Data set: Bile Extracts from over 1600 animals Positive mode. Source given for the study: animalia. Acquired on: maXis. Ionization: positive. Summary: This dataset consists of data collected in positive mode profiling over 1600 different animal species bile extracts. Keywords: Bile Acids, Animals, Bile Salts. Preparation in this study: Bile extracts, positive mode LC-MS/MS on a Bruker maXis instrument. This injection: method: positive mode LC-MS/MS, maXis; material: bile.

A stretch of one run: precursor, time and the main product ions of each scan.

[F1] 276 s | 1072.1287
417.334:100 497.293:48 429.335:40 418.338:32 399.324:26 509.293:16 498.294:14 997.670:12 985.670:10 435.344:9 447.348:9 400.328:9 273.222:8 419.339:8 465.355:8 430.339:8 917.707:7 499.293:7 986.670:7 979.660:6 998.674:6 411.323:6

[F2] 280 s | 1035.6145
417.334:100 467.281:43 418.338:32 369.313:31 399.325:22 387.323:16 497.291:12 468.283:12 370.316:10 400.329:7 351.305:7 449.273:5 427.316:5 435.343:5 388.330:5 419.340:5 475.335:4 469.286:4 498.293:3 381.315:3

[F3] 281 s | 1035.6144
417.335:100 467.281:44 369.314:35 418.338:29 399.323:22 387.324:17 468.284:14 497.291:13 370.318:9 400.328:7 351.303:7 388.330:6 427.317:5 449.273:5 435.344:4 419.344:4 469.282:4 498.293:4 381.314:4 475.337:3 271.204:3 453.357:3

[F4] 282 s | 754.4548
467.281:100 369.313:88 468.284:31 351.303:29 387.324:25 370.317:25 449.271:17 469.282:9 352.306:8 388.328:7 271.206:6 450.273:6 257.225:4 371.320:4 253.195:4 250.144:3 341.178:3

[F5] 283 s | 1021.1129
467.280:100 369.313:50 387.325:38 468.284:36 417.335:35 422.361:20 520.331:18 370.318:16 427.316:14 497.292:14 388.328:12 469.281:11 418.339:10 925.651:10 405.335:9 351.305:9 423.356:7 440.373:7 845.691:7 926.648:7 955.656:6 827.672:6

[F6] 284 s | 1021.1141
467.281:100 369.314:57 387.323:43 417.334:34 468.284:32 520.327:24 422.361:24 370.315:17 427.316:17 497.292:13 388.328:13 925.645:12 469.285:11 418.340:10 440.371:10 351.302:8 525.285:8 845.689:8 405.335:8 423.359:8 926.655:8 827.680:7

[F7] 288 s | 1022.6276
467.281:100 369.314:98 387.325:63 422.361:46 417.336:38 370.317:31 427.316:30 468.284:27 351.300:21 520.334:18 423.358:16 388.327:14 449.269:12 418.339:11 469.280:10 440.375:10 399.324:9 405.332:9 445.330:8 352.308:7 271.206:7 429.328:6

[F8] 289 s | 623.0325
540.005:100 623.031:93 477.988:40 558.018:37 475.993:23 393.969:21 455.987:20 413.975:14 415.973:12 541.009:11 331.951:10 351.961:8 457.982:7 289.944:7 291.940:5 559.022:5 478.993:5 353.953:5 269.936:4 333.949:4 287.947:4 395.965:4

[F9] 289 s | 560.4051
528.378:100 560.405:79 529.382:38 510.368:17 492.357:15 526.362:11 511.371:6 530.384:6 558.389:6 527.368:5 493.359:4 114.069:3

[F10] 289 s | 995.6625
493.361:100 475.352:79 439.330:65 457.341:57 421.318:37 467.279:34 369.314:34 494.366:32 476.355:27 440.334:22 458.346:20 387.325:16 422.323:14 468.283:13 370.318:12 351.303:10 495.369:7 388.329:6 477.352:5 459.349:5 897.687:5 449.271:4

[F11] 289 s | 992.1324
475.352:100 493.363:99 467.281:74 369.313:37 457.341:30 387.326:27 476.354:26 439.330:23 473.337:21 468.285:20 494.366:19 897.695:14 370.317:13 977.650:9 440.333:9 421.320:9 898.697:9 458.344:7 388.327:7 449.271:7 469.281:6 879.683:6

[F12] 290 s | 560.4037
528.378:100 560.404:76 529.382:33 510.369:17 526.364:15 492.357:14 558.389:11 511.373:7 527.369:6 530.387:6 493.362:5 474.346:3

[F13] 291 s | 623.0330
540.004:100 623.031:100 477.989:40 558.016:29 475.993:23 393.970:22 455.989:20 415.972:15 413.978:15 331.953:12 541.009:10 351.960:9 289.945:7 457.979:6 353.959:4 478.980:4 269.936:4 559.016:4 291.941:4 290.927:4 373.962:4 391.978:4

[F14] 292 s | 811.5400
273.222:100 369.313:83 467.279:64 351.303:31 370.317:24 274.226:19 468.286:19 449.270:18 387.325:17 255.212:14 271.206:8 352.306:7 161.134:7 257.224:6 388.326:6 147.119:5 159.117:5 450.282:5 469.281:4 253.196:4 371.326:4 243.209:4

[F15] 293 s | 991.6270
467.283:100 475.352:67 369.315:51 493.361:49 473.336:43 387.323:33 468.284:30 457.339:25 439.332:22 897.693:16 474.340:15 370.316:15 476.354:14 469.279:14 455.323:13 388.328:11 433.325:10 421.318:10 898.708:8 449.271:8 925.651:8 415.316:8

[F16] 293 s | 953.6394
415.319:100 433.329:94 397.308:57 379.299:28 434.333:28 416.322:27 398.313:17 141.092:12 451.341:11 467.281:11 380.299:8 369.310:7 301.249:7 361.289:6 283.243:5 271.207:5 101.063:5 273.221:5 417.322:5 253.193:4 435.335:4

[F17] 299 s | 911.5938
373.273:100 355.262:74 369.313:66 467.279:61 387.324:35 374.276:24 370.317:21 356.265:20 351.302:20 468.285:16 449.268:11 388.325:10 271.207:9 352.309:7 469.280:7 337.249:6 397.307:6 371.253:6 253.197:5 473.319:5 353.244:4 357.264:3

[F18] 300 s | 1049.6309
431.351:100 467.282:42 413.338:37 369.313:33 432.354:30 511.307:23 387.325:15 468.284:12 395.331:11 414.343:10 370.318:9 512.307:8 351.304:7 417.334:6 427.318:5 493.301:5 489.354:5 433.352:5 449.272:5 449.363:4 388.326:4 396.329:4

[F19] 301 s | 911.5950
373.273:100 355.264:100 369.314:98 467.283:61 387.324:28 374.276:25 356.265:25 468.275:24 351.299:24 370.315:20 271.207:20 449.273:17 405.220:15 399.323:10 352.306:9 388.324:9 253.194:8 422.368:8 450.271:7 375.289:7 413.307:7 357.274:7

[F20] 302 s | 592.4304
592.431:100 560.405:60 561.409:20 562.409:3 590.419:3 558.393:3 590.384:3 542.400:2

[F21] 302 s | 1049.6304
431.350:100 432.353:29 467.280:28 413.338:22 369.313:20 511.308:15 387.326:10 417.337:8 468.285:8 512.311:6 395.327:6 414.343:6 370.314:5 449.361:4 433.356:4 351.304:4 449.277:4 489.351:3 493.298:3

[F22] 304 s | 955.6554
417.334:100 399.325:47 418.337:28 467.283:16 400.328:15 369.315:10 381.314:9 387.324:5 431.351:5 397.307:4 468.286:4 351.303:4 435.343:4 419.342:4 379.302:3

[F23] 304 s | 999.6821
417.335:100 431.351:70 399.324:49 418.339:30 432.354:19 413.341:15 400.329:15 511.308:12 381.314:9 397.308:7 467.280:5 414.341:5 435.347:5 369.316:5 433.358:4 395.329:4 475.335:4 419.338:4 379.296:4 415.317:4

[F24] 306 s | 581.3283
581.329:100 563.318:19 559.259:13 564.325:6 503.336:5 523.326:3 560.263:2 577.276:2 485.365:2 184.076:2 501.356:2 565.332:2 505.312:2 427.321:2 541.252:2 524.334:1 445.332:1 579.322:1 504.339:1 483.343:1 542.254:1 479.224:1

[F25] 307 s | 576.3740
289.218:100 103.042:83 245.190:81 161.098:60 175.111:43 147.079:38 205.123:37 427.351:36 219.137:34 133.068:33 133.085:30 427.324:27 445.330:26 131.074:25 189.128:24 246.193:24 191.103:21 271.209:21 183.138:17 184.075:17 125.135:16 173.095:16

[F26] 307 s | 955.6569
399.325:100 417.334:100 467.282:46 397.307:35 400.331:33 415.319:28 418.336:26 381.312:25 271.208:21 369.315:20 379.301:20 449.269:12 401.307:12 387.316:12 468.282:11 387.292:11 351.294:11 398.306:9 382.315:9 465.274:8 255.217:8 127.111:8

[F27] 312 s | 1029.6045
481.296:100 463.286:28 401.339:26 482.299:18 479.281:15 464.291:6 399.326:6 402.343:5 383.329:5 461.273:5 480.285:4 271.206:4

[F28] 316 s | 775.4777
481.296:100 482.299:31 463.287:31 401.340:25 464.291:9 402.342:9 483.296:8 383.333:5

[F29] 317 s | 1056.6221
459.343:100 539.299:43 460.347:29 540.304:15 481.298:13 401.341:10 441.334:9 454.388:9 482.302:8 455.390:6 461.351:6 402.344:5 975.659:5 541.301:4 463.288:4 483.301:4 534.333:4 536.343:4 976.658:3 535.344:3

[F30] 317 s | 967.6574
481.297:100 415.319:87 463.285:35 482.299:32 397.312:30 413.304:28 401.342:28 417.331:24 447.308:20 416.326:16 399.327:13 464.289:13 383.297:11 402.341:10 414.314:10 379.296:10 271.207:9 433.333:9 395.293:8 483.298:8 398.306:8 347.260:8

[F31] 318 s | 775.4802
481.297:100 482.301:35 463.288:28 401.341:25 483.296:10 464.287:8 402.344:8 383.331:6 465.290:4

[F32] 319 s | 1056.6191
459.342:100 539.299:46 460.345:32 540.301:14 481.296:14 441.333:12 401.340:11 454.387:10 455.391:7 402.345:7 482.299:7 541.300:7 461.353:6 535.346:4 442.332:4 975.660:4 536.345:4 483.304:4 534.345:4

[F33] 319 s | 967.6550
415.318:100 481.296:39 397.308:30 416.320:25 463.285:13 482.300:12 401.339:10 379.297:9 447.307:7 398.309:7 433.328:6 417.327:6 143.109:5 464.289:4 483.299:3 347.254:3 402.344:3 448.312:3

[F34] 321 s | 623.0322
623.031:100 540.005:97 477.988:38 558.016:30 393.971:22 475.994:22 455.987:17 415.973:15 413.977:12 541.008:11 331.951:9 351.961:9 457.983:6 289.941:6 478.989:5 353.954:5 291.938:5 373.964:5 395.965:5 290.926:5 329.957:4 333.951:4

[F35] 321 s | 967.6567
415.318:100 481.299:49 397.310:33 416.321:31 463.288:22 401.340:18 482.299:17 398.311:13 379.303:11 417.330:10 413.302:8 447.312:8 464.296:6 143.108:6 431.317:6 399.317:6 402.349:6 329.248:6 271.205:6 483.300:5 380.294:4 459.343:4

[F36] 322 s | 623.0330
540.007:100 623.032:94 477.991:40 558.016:31 393.969:24 475.995:23 455.987:22 413.977:16 331.953:13 415.974:13 541.010:12 351.959:8 289.944:7 457.983:7 287.949:5 353.955:5 478.990:5 290.929:5 269.937:5 291.941:5 333.947:4 373.963:4

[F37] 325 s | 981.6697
481.299:100 411.320:99 429.338:71 401.340:61 397.312:53 463.282:45 415.319:43 379.295:34 482.303:33 393.316:30 454.389:27 459.348:26 464.289:26 412.327:24 271.206:24 447.320:23 464.329:21 430.334:20 413.309:20 398.308:19 383.337:18 393.279:18

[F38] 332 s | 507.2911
507.290:100 184.074:38 147.120:4 505.282:4 253.192:3 365.156:3 255.214:2 185.077:2 161.133:2 149.135:2 125.003:2 271.213:2 159.120:2 104.111:2 173.135:2 157.100:2 95.083:2 199.058:2 107.090:2 505.236:2 109.097:2 145.100:1

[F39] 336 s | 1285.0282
387.288:100 440.335:59 845.623:31 388.292:30 405.299:29 423.307:20 846.628:18 369.280:17 441.340:17 406.303:9 445.292:7 847.624:5 424.315:5 370.284:5 389.294:4 827.620:4

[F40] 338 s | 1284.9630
387.288:100 440.336:42 388.291:27 405.300:27 845.627:19 423.310:16 369.279:13 441.338:12 846.635:10 369.310:8 406.300:7 424.314:5 389.295:4 370.285:4 847.636:4 445.288:3

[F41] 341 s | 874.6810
385.309:100 387.289:57 381.315:47 369.275:44 417.335:40 386.311:35 367.299:33 399.324:30 443.314:25 382.316:23 400.328:18 388.291:15 363.305:14 418.342:12 457.326:11 368.304:11 452.373:10 109.105:10 403.320:8 370.281:8 438.358:8 127.112:7

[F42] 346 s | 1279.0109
385.308:100 403.319:48 421.329:34 438.355:33 841.655:31 386.311:27 842.657:18 404.322:13 367.298:12 422.333:10 439.360:9 843.665:7 443.312:5 387.314:5 823.646:4 368.302:3

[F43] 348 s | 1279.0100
385.307:100 403.319:54 421.329:47 438.355:32 386.311:29 841.656:22 422.333:15 404.322:14 367.298:14 842.658:12 843.663:8 439.359:8 387.319:7 443.314:5 405.327:3 368.301:3 844.670:3

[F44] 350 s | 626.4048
623.032:100 361.291:90 253.193:87 251.181:84 379.300:76 199.148:50 213.163:48 554.364:42 178.088:40 281.224:40 201.163:36 211.148:36 185.133:34 159.117:34 299.235:34 147.120:34 624.037:33 572.372:33 145.104:33 194.083:32 173.135:29 271.203:28

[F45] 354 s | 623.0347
623.034:100 540.007:99 558.015:34 477.987:33 475.992:24 393.969:22 415.976:20 455.984:18 413.977:16 331.953:12 541.014:12 289.941:9 351.964:9 353.956:7 457.981:6 184.075:6 311.949:6 333.949:5 478.986:5 391.978:5 395.969:4 354.937:4

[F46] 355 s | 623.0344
540.007:100 623.033:97 477.988:40 558.012:30 475.995:25 455.985:23 393.968:21 415.972:15 413.976:14 331.957:13 541.010:12 351.960:10 289.945:8 353.956:6 373.965:5 352.942:5 559.011:5 333.948:5 245.936:4 290.925:4 457.985:4 539.864:4

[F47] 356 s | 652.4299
222.114:100 544.378:53 545.383:29 361.288:19 253.194:17 526.366:16 379.304:14 251.179:12 397.308:12 323.220:10 582.397:10 184.072:10 498.337:8 592.397:8 546.390:8 527.383:7 528.348:7 185.134:7 325.236:6 223.114:6 147.121:6 271.194:6

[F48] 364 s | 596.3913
165.079:100 178.088:17 166.090:11 234.114:9 137.050:8 496.321:8 269.186:7 244.132:7 542.364:6 271.204:5 253.197:5 107.093:5 184.071:5 216.102:4 218.118:4 267.175:4 514.337:4 497.325:4 575.288:3 251.184:3 593.336:3 219.122:3

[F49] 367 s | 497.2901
184.076:100 494.317:70 399.326:51 417.334:36 495.322:33 291.232:26 104.111:25 199.148:22 159.117:22 457.328:22 147.117:19 145.104:19 119.089:17 305.249:17 213.167:17 255.212:16 161.134:15 418.341:15 227.178:14 125.005:14 400.318:13 215.183:12

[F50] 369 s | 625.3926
625.391:100 622.028:89 623.029:27 540.003:12 558.019:6 393.971:5 541.011:5 455.989:4 477.985:4 475.997:4 623.345:3

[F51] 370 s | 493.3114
493.312:100 184.074:10 491.267:10 399.319:4 104.110:3 421.326:2 455.309:2 171.061:2 173.128:2 125.002:2 215.184:2 213.164:1 147.119:1 271.196:1 171.118:1 155.075:1 109.101:1 119.090:1 159.114:1 421.281:1 121.105:1 189.164:1

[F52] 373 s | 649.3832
455.312:100 456.315:29 284.126:25 184.076:8 619.388:5 457.315:5 285.124:4 289.181:3

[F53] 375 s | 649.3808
455.312:100 456.316:31 284.126:21 457.309:5 285.128:4 184.071:3 619.383:3

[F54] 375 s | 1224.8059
598.409:100 599.412:37 580.400:14 600.417:9 544.377:8 562.388:6 596.395:5 581.403:5 597.397:4 545.379:4

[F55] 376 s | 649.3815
455.311:100 456.315:32 284.125:17 457.316:3 619.384:3

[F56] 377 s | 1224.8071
598.408:100 599.411:36 597.401:24 596.392:23 580.398:15 165.080:10 600.412:8 544.379:7 581.403:6 562.392:5 578.380:4 545.380:4 397.304:3

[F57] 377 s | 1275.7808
649.382:100 619.383:74 455.314:53 650.386:46 597.401:43 598.405:39 620.388:31 457.291:18 165.080:17 456.312:14 651.385:12 599.411:11 579.392:11 284.122:8 621.375:7 580.399:6 458.291:5 622.367:4 618.379:3 652.395:3

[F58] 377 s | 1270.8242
597.401:100 598.405:41 165.081:19 619.385:18 579.392:18 649.382:16 455.312:11 599.404:9 580.390:7 457.289:4

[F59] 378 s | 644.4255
165.080:100 335.123:26 367.223:16 455.309:16 166.085:15 271.205:14 641.382:12 597.388:12 269.182:12 231.121:11 253.198:11 353.265:11 396.300:11 184.072:11 178.088:10 579.398:9 218.116:9 216.107:9 255.201:9 301.139:8 341.300:8 251.177:7

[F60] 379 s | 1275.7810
619.385:100 649.382:98 455.311:52 650.386:47 597.388:39 620.385:39 598.404:36 165.083:35 651.394:25 457.304:23 456.312:17 455.274:16 621.392:15 598.325:14 184.075:13 599.396:12 284.122:11 651.328:11 738.337:11 649.219:10 622.367:10 649.272:10
